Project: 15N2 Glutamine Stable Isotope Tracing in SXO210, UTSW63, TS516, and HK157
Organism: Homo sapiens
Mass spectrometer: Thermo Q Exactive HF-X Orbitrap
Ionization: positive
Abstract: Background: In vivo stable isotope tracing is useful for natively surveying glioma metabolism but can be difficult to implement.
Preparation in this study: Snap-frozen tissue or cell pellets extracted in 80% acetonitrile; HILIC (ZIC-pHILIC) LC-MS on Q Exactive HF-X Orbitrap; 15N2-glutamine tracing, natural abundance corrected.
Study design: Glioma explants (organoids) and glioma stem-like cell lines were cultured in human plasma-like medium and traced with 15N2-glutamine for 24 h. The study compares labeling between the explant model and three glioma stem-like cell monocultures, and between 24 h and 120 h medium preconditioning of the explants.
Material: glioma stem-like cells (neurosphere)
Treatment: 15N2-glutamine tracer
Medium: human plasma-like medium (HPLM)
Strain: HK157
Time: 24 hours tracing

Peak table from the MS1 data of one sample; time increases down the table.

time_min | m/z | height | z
13.40 | 91.054 | 2.0e5 | -
13.40 | 164.091 | 4.3e4 | -
13.40 | 175.130 | 3.3e4 | -
13.40 | 296.101 | 3.2e4 | -
13.40 | 115.086 | 3.0e4 | -
13.40 | 150.026 | 2.7e4 | -
13.40 | 204.097 | 2.5e4 | -
13.40 | 148.060 | 2.5e4 | -
13.40 | 115.094 | 2.2e4 | -
13.42 | 90.074 | 6.4e4 | -
13.42 | 339.970 | 4.8e4 | -
13.42 | 118.068 | 4.3e4 | -
13.42 | 168.945 | 4.1e4 | -
13.42 | 193.133 | 3.4e4 | -
13.42 | 337.940 | 3.2e4 | -
13.42 | 438.883 | 3.2e4 | -
13.42 | 178.985 | 2.7e4 | -
13.42 | 412.887 | 2.6e4 | -
13.42 | 160.096 | 2.5e4 | -
13.42 | 244.190 | 2.3e4 | -
13.44 | 175.114 | 1.2e5 | -
13.44 | 188.091 | 5.6e4 | -
13.44 | 158.012 | 3.6e4 | -
13.44 | 222.999 | 2.7e4 | -
13.44 | 167.110 | 2.3e4 | -
13.44 | 89.079 | 2.2e4 | -
13.44 | 448.834 | 2.2e4 | -
13.46 | 203.060 | 1.5e5 | -
13.46 | 143.039 | 1.0e5 | -
13.46 | 376.970 | 6.5e4 | -
13.46 | 175.105 | 5.6e4 | -
13.46 | 370.980 | 5.2e4 | -
13.46 | 299.942 | 3.5e4 | -
13.46 | 214.983 | 2.9e4 | -
13.46 | 122.073 | 2.8e4 | -
13.46 | 276.195 | 2.3e4 | -
13.48 | 170.128 | 3.0e5 | 1
13.48 | 468.853 | 2.3e5 | -
13.48 | 175.077 | 1.4e5 | -
13.48 | 378.899 | 1.0e5 | -
13.48 | 197.100 | 7.3e4 | -
13.48 | 335.014 | 5.8e4 | -
13.48 | 122.056 | 5.7e4 | -
13.48 | 199.998 | 4.7e4 | -
13.48 | 144.982 | 3.8e4 | -
13.48 | 297.099 | 2.3e4 | -
13.48 | 274.943 | 2.2e4 | -
13.50 | 375.936 | 3.5e5 | -
13.50 | 175.123 | 1.9e5 | -
13.50 | 706.767 | 4.8e4 | -
13.50 | 403.178 | 4.4e4 | -
13.50 | 802.755 | 4.0e4 | -
13.50 | 434.865 | 3.8e4 | -
13.50 | 455.813 | 3.3e4 | -
13.50 | 175.101 | 2.6e4 | -
13.50 | 85.076 | 2.1e4 | -
13.52 | 97.039 | 8.2e4 | -
13.52 | 334.960 | 8.1e4 | -
13.52 | 175.130 | 5.4e4 | -
13.52 | 449.112 | 4.3e4 | -
13.52 | 810.740 | 4.1e4 | -
13.52 | 382.875 | 4.0e4 | -
13.52 | 147.076 | 3.6e4 | -
13.52 | 149.044 | 3.5e4 | -
13.52 | 378.873 | 2.7e4 | -
13.52 | 275.923 | 2.5e4 | -
13.52 | 337.886 | 2.3e4 | -
13.54 | 175.114 | 1.4e5 | -
13.54 | 190.071 | 3.5e4 | -
13.54 | 268.103 | 2.3e4 | -
13.56 | 176.115 | 1.4e5 | -
13.56 | 224.836 | 8.4e4 | -
13.56 | 652.839 | 5.2e4 | -
13.56 | 177.122 | 3.7e4 | -
13.56 | 260.906 | 2.8e4 | -
13.56 | 121.101 | 2.4e4 | -
13.56 | 412.887 | 2.3e4 | -
13.58 | 130.097 | 1.7e5 | -
13.58 | 158.092 | 1.7e5 | -
13.58 | 281.966 | 1.7e5 | -
13.58 | 340.949 | 8.6e4 | -
13.58 | 359.027 | 7.4e4 | -
13.58 | 382.043 | 7.2e4 | -
13.58 | 119.081 | 6.3e4 | -
13.58 | 690.793 | 4.6e4 | -
13.58 | 145.007 | 4.5e4 | -
13.58 | 432.084 | 4.0e4 | -
13.58 | 526.811 | 3.9e4 | -
13.58 | 432.886 | 2.8e4 | -
13.58 | 722.741 | 2.6e4 | -
13.58 | 294.917 | 2.5e4 | -
13.58 | 213.074 | 2.3e4 | -
13.60 | 393.946 | 2.1e5 | -
13.60 | 239.026 | 1.2e5 | -
13.60 | 355.068 | 9.3e4 | 1
13.60 | 183.061 | 8.4e4 | -
13.60 | 263.086 | 7.1e4 | -
13.60 | 90.074 | 6.8e4 | -
13.60 | 448.116 | 5.9e4 | -
13.60 | 345.085 | 5.6e4 | -
13.60 | 265.007 | 5.4e4 | -
13.60 | 125.071 | 5.2e4 | -
13.60 | 373.097 | 5.0e4 | -
13.60 | 262.887 | 4.9e4 | -
13.60 | 160.096 | 3.6e4 | -
13.60 | 336.943 | 3.5e4 | -
13.60 | 112.075 | 3.3e4 | -
13.60 | 284.869 | 2.8e4 | -
13.60 | 96.927 | 2.3e4 | -
13.60 | 239.138 | 2.1e4 | -
13.62 | 149.023 | 3.3e5 | -
13.62 | 275.977 | 2.0e5 | -
13.62 | 128.070 | 6.4e4 | -
13.62 | 376.935 | 6.3e4 | -
13.62 | 124.039 | 5.8e4 | -
13.62 | 470.787 | 5.2e4 | -
13.62 | 197.016 | 4.2e4 | -
13.62 | 169.133 | 3.6e4 | -
13.62 | 83.061 | 3.6e4 | -
13.62 | 383.216 | 3.0e4 | -
13.62 | 480.851 | 2.5e4 | -
13.62 | 313.174 | 2.3e4 | -
13.62 | 254.979 | 2.2e4 | -
13.64 | 257.932 | 1.3e5 | -
13.64 | 175.115 | 1.1e5 | -
13.64 | 588.798 | 4.6e4 | -
13.64 | 175.126 | 4.5e4 | -
13.64 | 194.102 | 4.1e4 | -
13.64 | 122.074 | 2.6e4 | -
13.64 | 510.836 | 2.3e4 | -
13.64 | 416.912 | 2.3e4 | -
13.66 | 431.083 | 1.2e5 | -
13.66 | 175.163 | 1.0e5 | -
13.66 | 225.042 | 8.9e4 | -
13.66 | 222.083 | 6.1e4 | -
13.66 | 341.016 | 4.3e4 | -
13.66 | 262.110 | 4.1e4 | -
13.66 | 109.076 | 4.1e4 | -
13.66 | 352.970 | 3.7e4 | -
13.68 | 122.106 | 6.6e4 | -
13.68 | 126.055 | 6.2e4 | -
13.68 | 297.959 | 6.0e4 | -
13.68 | 125.107 | 4.2e4 | -
13.68 | 130.061 | 4.2e4 | -
13.68 | 398.849 | 3.2e4 | -
13.68 | 148.060 | 2.6e4 | -
13.70 | 175.124 | 1.2e5 | -
13.70 | 377.933 | 4.8e4 | -
13.70 | 477.872 | 4.6e4 | -
13.70 | 355.943 | 2.2e4 | -
13.72 | 390.875 | 3.1e5 | -
13.72 | 371.100 | 2.2e5 | -
13.72 | 144.023 | 2.0e5 | -
13.72 | 205.047 | 1.4e5 | -
13.72 | 264.010 | 1.1e5 | -
13.72 | 454.813 | 1.1e5 | -
13.72 | 352.920 | 8.7e4 | -
13.72 | 293.933 | 6.9e4 | -
13.72 | 552.832 | 5.6e4 | -
13.72 | 394.874 | 4.6e4 | -
13.72 | 237.992 | 4.4e4 | -
13.72 | 668.813 | 4.1e4 | -
13.72 | 98.060 | 4.1e4 | -
13.72 | 365.205 | 2.6e4 | -
13.72 | 476.795 | 2.4e4 | -
13.72 | 167.106 | 2.3e4 | -
13.72 | 127.050 | 2.3e4 | -
13.74 | 166.107 | 2.8e5 | -
13.74 | 81.070 | 1.9e5 | -
13.74 | 406.849 | 7.4e4 | -
13.74 | 495.881 | 6.1e4 | -
13.74 | 334.910 | 4.8e4 | -
13.74 | 195.122 | 4.1e4 | -
13.74 | 449.112 | 3.5e4 | -
13.74 | 479.889 | 2.6e4 | -
13.75 | 74.060 | 3.0e5 | -
13.75 | 346.981 | 6.9e4 | -
13.75 | 375.901 | 6.8e4 | -
13.75 | 221.070 | 4.6e4 | -
13.75 | 90.074 | 4.5e4 | -
13.75 | 88.021 | 4.4e4 | -
13.75 | 112.895 | 4.0e4 | -
13.75 | 131.129 | 2.2e4 | -
13.77 | 137.132 | 1.6e5 | -
13.77 | 317.987 | 8.1e4 | -
13.77 | 224.837 | 7.3e4 | -
13.77 | 372.099 | 5.7e4 | -
13.77 | 186.038 | 3.5e4 | -
13.77 | 147.076 | 3.3e4 | -
13.77 | 370.120 | 3.2e4 | -
13.77 | 178.035 | 3.2e4 | -
13.77 | 373.954 | 3.0e4 | -
13.77 | 150.026 | 2.6e4 | -
13.77 | 163.037 | 2.2e4 | -
13.79 | 391.909 | 1.2e5 | -
13.79 | 572.825 | 6.6e4 | -
13.79 | 448.115 | 6.2e4 | -
13.79 | 311.133 | 3.6e4 | -
13.79 | 274.943 | 3.3e4 | -
13.79 | 164.929 | 3.3e4 | -
